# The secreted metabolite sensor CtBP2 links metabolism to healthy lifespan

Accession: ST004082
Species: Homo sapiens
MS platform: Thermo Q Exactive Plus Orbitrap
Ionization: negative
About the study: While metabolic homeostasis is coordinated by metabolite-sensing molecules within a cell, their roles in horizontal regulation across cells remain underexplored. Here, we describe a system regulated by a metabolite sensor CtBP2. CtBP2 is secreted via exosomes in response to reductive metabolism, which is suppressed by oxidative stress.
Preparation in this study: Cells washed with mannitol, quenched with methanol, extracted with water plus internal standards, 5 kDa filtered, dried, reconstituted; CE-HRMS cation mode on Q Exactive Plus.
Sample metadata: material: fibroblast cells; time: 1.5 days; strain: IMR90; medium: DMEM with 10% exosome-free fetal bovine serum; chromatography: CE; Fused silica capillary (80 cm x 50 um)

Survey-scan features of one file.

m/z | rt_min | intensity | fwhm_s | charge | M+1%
348.835 | 2.42 | 6.3e3 | 7 | - | -
232.902 | 2.43 | 7.8e4 | 13 | - | -
94.981 | 2.43 | 3.8e4 | 8 | - | -
176.936 | 2.43 | 2.0e4 | 4 | - | -
75.562 | 2.43 | 1.7e4 | 8 | - | -
152.936 | 2.43 | 1.0e4 | 10 | - | -
234.900 | 2.43 | 8.5e3 | 11 | - | -
230.913 | 2.44 | 1.3e4 | 15 | - | -
194.937 | 2.44 | 5.3e3 | 11 | - | -
76.970 | 2.48 | 1.5e4 | 11 | - | -
80.963 | 2.50 | 5.4e3 | 22 | - | -
94.981 | 2.51 | 4.0e4 | 6 | - | -
176.936 | 2.51 | 2.4e4 | 3 | - | -
98.974 | 2.51 | 6.9e3 | 12 | - | -
682.015 | 2.52 | 2.0e4 | 21 | - | -
76.970 | 2.57 | 1.4e4 | 5 | - | -
75.562 | 2.58 | 1.7e4 | 6 | - | -
662.765 | 2.58 | 6.4e3 | 18 | - | -
176.936 | 2.62 | 2.8e4 | 3 | - | -
98.974 | 2.62 | 6.7e3 | 7 | - | -
254.913 | 2.64 | 5.4e3 | 14 | - | -
108.996 | 2.68 | 3.1e4 | 20 | - | -
194.946 | 2.68 | 2.1e5 | 23 | - | -
94.981 | 2.68 | 4.0e4 | 8 | - | -
174.947 | 2.68 | 3.6e4 | 10 | - | -
488.877 | 2.68 | 1.5e4 | 8 | - | -
292.923 | 2.69 | 9.5e4 | 13 | - | -
176.936 | 2.69 | 3.1e4 | 4 | - | -
390.900 | 2.70 | 3.6e4 | 10 | - | -
75.562 | 2.70 | 1.7e4 | 8 | - | -
158.925 | 2.70 | 9.3e3 | 12 | - | -
166.066 | 2.70 | 5.7e3 | 112 | - | -
722.786 | 2.70 | 5.2e3 | 9 | - | -
108.996 | 2.71 | 3.0e4 | 3 | - | -
76.970 | 2.71 | 1.6e4 | 3 | - | -
494.969 | 2.72 | 6.0e3 | 3 | - | -
386.942 | 2.73 | 2.9e4 | 2 | - | -
143.021 | 2.73 | 2.5e4 | 2 | - | -
320.997 | 2.73 | 2.4e4 | 2 | - | -
380.934 | 2.73 | 2.4e4 | 2 | - | -
